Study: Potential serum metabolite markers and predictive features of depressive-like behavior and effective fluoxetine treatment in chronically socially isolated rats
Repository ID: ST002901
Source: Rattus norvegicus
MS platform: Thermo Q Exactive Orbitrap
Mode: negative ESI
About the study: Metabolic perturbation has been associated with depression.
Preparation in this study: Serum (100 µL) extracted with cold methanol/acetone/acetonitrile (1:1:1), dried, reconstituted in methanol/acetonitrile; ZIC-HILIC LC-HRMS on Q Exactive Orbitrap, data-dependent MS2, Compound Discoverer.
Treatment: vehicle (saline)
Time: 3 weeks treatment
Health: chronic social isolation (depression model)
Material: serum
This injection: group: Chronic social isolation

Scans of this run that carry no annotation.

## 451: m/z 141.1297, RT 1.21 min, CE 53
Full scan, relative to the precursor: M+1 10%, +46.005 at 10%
60.714 | 392 / 61.825 | 373 / 74.530 | 407 / 91.350 | 424 / 91.974 | 999 /
101.639 | 464 / 120.904 | 440 / 126.057 | 455

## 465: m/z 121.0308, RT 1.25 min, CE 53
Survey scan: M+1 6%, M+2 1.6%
50.013 | 119 / 85.881 | 139 / 91.974 | 274 / 121.031 | 999

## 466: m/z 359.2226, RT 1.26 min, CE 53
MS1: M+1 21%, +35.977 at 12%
57.307 | 720 / 64.371 | 718 / 66.913 | 824 / 74.851 | 778 / 124.544 | 731 /
165.076 | 879 / 168.461 | 773 / 205.714 | 999 / 309.513 | 895

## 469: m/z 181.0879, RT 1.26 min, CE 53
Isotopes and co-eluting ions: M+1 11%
69.035 | 43 / 137.098 | 999 / 181.088 | 232

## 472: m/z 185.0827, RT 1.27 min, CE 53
59.014 | 999 / 85.066 | 172 / 113.099 | 195 / 141.130 | 296

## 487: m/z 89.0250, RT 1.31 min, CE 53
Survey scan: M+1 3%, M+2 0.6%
63.309 | 20 / 67.318 | 17 / 69.694 | 17 / 71.014 | 32 / 89.025 | 999

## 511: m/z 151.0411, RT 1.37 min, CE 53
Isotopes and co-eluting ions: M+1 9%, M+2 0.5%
107.052 | 999 / 108.023 | 39 / 121.031 | 62 / 151.041 | 159

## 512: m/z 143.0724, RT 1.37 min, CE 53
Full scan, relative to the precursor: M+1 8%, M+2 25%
51.940 | 41 / 69.982 | 46 / 81.932 | 62 / 95.051 | 52 / 97.067 | 123 /
97.083 | 54 / 99.083 | 64 / 125.062 | 81 / 143.072 | 999

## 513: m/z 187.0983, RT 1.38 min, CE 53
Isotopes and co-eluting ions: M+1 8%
57.034 | 101 / 59.067 | 49 / 97.067 | 153 / 123.083 | 97 / 125.098 | 999 /
143.052 | 135 / 143.109 | 66 / 147.054 | 50 / 187.098 | 662

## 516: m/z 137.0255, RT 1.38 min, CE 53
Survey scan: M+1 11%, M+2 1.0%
65.040 | 30 / 66.043 | 63 / 93.035 | 158 / 94.039 | 999

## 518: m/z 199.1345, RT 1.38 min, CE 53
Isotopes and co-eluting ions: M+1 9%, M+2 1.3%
57.034 | 28 / 68.893 | 32 / 71.014 | 43 / 97.067 | 47 / 99.010 | 77 /
155.145 | 42 / 199.135 | 999

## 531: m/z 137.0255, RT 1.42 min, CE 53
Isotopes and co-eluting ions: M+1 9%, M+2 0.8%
65.040 | 79 / 93.035 | 999 / 137.026 | 161

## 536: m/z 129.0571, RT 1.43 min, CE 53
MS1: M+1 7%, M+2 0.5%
56.214 | 713 / 66.213 | 999 / 66.237 | 642 / 76.895 | 831 / 84.957 | 819 /
127.490 | 822

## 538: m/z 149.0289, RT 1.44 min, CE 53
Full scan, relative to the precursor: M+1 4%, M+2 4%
57.914 | 86 / 91.016 | 102 / 101.025 | 268 / 103.041 | 142 / 131.875 | 108 /
139.905 | 104 / 140.896 | 102 / 149.029 | 999

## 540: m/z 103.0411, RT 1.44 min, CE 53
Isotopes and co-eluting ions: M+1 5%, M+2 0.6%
51.664 | 35 / 57.034 | 361 / 58.038 | 999 / 58.774 | 38 / 64.225 | 43 /
76.591 | 47

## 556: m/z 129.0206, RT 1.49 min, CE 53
85.030 | 999 / 101.025 | 377 / 129.021 | 527

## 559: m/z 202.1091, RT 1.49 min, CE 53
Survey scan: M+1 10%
130.089 | 260 / 158.119 | 175 / 174.917 | 34 / 202.109 | 999

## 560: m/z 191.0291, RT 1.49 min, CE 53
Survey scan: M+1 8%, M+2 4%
57.975 | 999 / 191.029 | 375

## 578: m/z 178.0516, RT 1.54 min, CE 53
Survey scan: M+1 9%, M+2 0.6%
132.047 | 46 / 134.062 | 977 / 178.052 | 999

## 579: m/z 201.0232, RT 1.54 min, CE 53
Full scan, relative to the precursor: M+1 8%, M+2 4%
79.958 | 369 / 80.966 | 30 / 106.044 | 233 / 121.067 | 999 / 201.024 | 483

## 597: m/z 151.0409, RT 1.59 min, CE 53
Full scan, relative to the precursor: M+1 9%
62.080 | 420 / 68.966 | 466 / 96.018 | 630 / 137.021 | 999

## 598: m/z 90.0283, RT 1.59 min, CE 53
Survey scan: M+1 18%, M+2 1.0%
72.017 | 24 / 88.013 | 21 / 90.028 | 999

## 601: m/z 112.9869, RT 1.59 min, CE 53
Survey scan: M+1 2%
68.996 | 999 / 112.987 | 34

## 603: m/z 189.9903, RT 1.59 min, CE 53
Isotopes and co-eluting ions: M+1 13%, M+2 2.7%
79.958 | 114 / 92.023 | 32 / 109.026 | 84 / 109.031 | 94 / 110.034 | 999 /
189.990 | 198

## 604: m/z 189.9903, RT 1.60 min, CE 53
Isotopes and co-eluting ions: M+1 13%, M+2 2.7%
79.958 | 32 / 81.954 | 95 / 108.023 | 129 / 109.031 | 999 / 111.035 | 76

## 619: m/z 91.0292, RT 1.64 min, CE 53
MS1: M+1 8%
51.130 | 23 / 56.454 | 21 / 80.136 | 25 / 84.416 | 23 / 91.029 | 999

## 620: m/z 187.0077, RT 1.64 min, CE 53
59.927 | 30 / 61.926 | 30 / 71.014 | 46 / 79.958 | 77 / 107.051 | 442 /
115.022 | 999 / 187.008 | 98

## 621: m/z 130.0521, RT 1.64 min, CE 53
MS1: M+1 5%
58.030 | 90 / 74.025 | 999 / 86.062 | 68 / 88.041 | 132 / 130.052 | 170

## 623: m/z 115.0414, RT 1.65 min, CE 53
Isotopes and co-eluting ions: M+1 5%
71.822 | 88 / 86.601 | 91 / 115.041 | 999

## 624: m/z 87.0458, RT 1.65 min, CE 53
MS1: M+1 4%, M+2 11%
53.051 | 10 / 69.035 | 111 / 87.046 | 999

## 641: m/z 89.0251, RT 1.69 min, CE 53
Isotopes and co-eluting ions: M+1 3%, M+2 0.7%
71.014 | 30 / 87.009 | 28 / 87.014 | 5 / 89.025 | 999

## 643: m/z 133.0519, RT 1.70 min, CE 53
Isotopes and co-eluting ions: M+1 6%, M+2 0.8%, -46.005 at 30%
72.993 | 783 / 75.009 | 524 / 133.052 | 999

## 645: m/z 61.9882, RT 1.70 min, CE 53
61.988 | 999

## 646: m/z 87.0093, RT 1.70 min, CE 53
62.945 | 165 / 69.035 | 337 / 87.009 | 999

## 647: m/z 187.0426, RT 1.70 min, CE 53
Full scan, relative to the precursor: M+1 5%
91.975 | 46 / 107.052 | 131 / 115.022 | 999 / 187.043 | 509

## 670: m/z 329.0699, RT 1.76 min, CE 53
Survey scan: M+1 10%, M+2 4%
67.975 | 34 / 70.992 | 37 / 79.030 | 36 / 79.958 | 999 / 80.966 | 48 /
107.051 | 220 / 108.023 | 49 / 122.039 | 134 / 123.047 | 41 / 134.063 | 80 /
135.047 | 685 / 136.054 | 124 / 146.050 | 104 / 161.073 | 614 / 175.076 | 58 /
205.125 | 334 / 215.003 | 365 / 243.134 | 44 / 321.884 | 40 / 329.070 | 798

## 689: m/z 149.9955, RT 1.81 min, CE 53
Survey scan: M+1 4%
50.172 | 320 / 83.853 | 430 / 149.996 | 999

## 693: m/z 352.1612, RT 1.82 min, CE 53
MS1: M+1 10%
62.006 | 280 / 91.975 | 440 / 133.052 | 999 / 185.945 | 379 / 208.939 | 358 /
239.018 | 390

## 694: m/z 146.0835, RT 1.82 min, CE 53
71.050 | 517 / 118.021 | 342 / 126.066 | 402 / 146.084 | 999

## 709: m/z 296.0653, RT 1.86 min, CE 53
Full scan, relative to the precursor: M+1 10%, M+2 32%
55.774 | 601 / 64.474 | 721 / 70.116 | 718 / 71.873 | 623 / 80.529 | 701 /
91.976 | 988 / 126.452 | 783 / 192.433 | 706 / 205.646 | 782 / 296.066 | 999

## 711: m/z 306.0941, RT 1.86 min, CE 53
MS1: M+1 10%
56.927 | 666 / 239.007 | 866 / 244.885 | 956 / 301.997 | 999

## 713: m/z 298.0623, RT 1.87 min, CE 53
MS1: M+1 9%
54.321 | 756 / 54.402 | 709 / 61.740 | 856 / 62.707 | 921 / 64.831 | 863 /
72.014 | 786 / 95.834 | 999 / 125.239 | 999 / 137.805 | 959 / 205.459 | 951

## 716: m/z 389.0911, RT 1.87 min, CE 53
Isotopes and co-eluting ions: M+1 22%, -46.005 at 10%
79.958 | 999 / 80.966 | 198 / 91.976 | 173 / 94.994 | 67 / 137.026 | 137 /
168.009 | 80 / 182.075 | 77 / 235.098 | 181 / 245.035 | 71 / 315.315 | 79 /
389.092 | 345

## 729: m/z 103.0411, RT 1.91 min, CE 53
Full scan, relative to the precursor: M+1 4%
57.034 | 840 / 59.014 | 432 / 73.030 | 193 / 103.041 | 999

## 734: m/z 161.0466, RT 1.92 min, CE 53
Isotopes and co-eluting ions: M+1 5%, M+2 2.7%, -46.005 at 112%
73.933 | 99 / 87.009 | 999 / 91.974 | 147 / 99.047 | 153 / 109.093 | 115

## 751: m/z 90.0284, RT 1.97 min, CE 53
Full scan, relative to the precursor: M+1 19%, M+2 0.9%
56.407 | 12 / 59.256 | 12 / 63.727 | 12 / 64.452 | 11 / 66.521 | 11 /
72.017 | 39 / 88.013 | 14 / 90.028 | 999

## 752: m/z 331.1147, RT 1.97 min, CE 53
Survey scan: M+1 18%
74.927 | 168 / 89.025 | 999 / 112.874 | 179 / 181.953 | 174

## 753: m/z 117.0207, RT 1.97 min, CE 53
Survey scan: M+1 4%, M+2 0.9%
56.022 | 89 / 68.038 | 80 / 73.030 | 387 / 74.033 | 999 / 80.058 | 100 /
84.071 | 87 / 91.973 | 132 / 100.927 | 100

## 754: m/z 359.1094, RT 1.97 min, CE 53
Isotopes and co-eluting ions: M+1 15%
70.971 | 201 / 73.030 | 999 / 102.084 | 196 / 117.021 | 761 / 154.823 | 204 /
320.676 | 246

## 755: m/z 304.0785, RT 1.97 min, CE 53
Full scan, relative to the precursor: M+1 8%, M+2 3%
60.041 | 341 / 61.894 | 317 / 61.988 | 999 / 80.965 | 349 / 202.887 | 395 /
294.745 | 534

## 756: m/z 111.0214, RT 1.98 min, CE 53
50.068 | 79 / 50.180 | 91 / 61.150 | 79 / 80.626 | 93 / 90.712 | 96 /
91.974 | 133 / 106.614 | 93 / 111.021 | 999
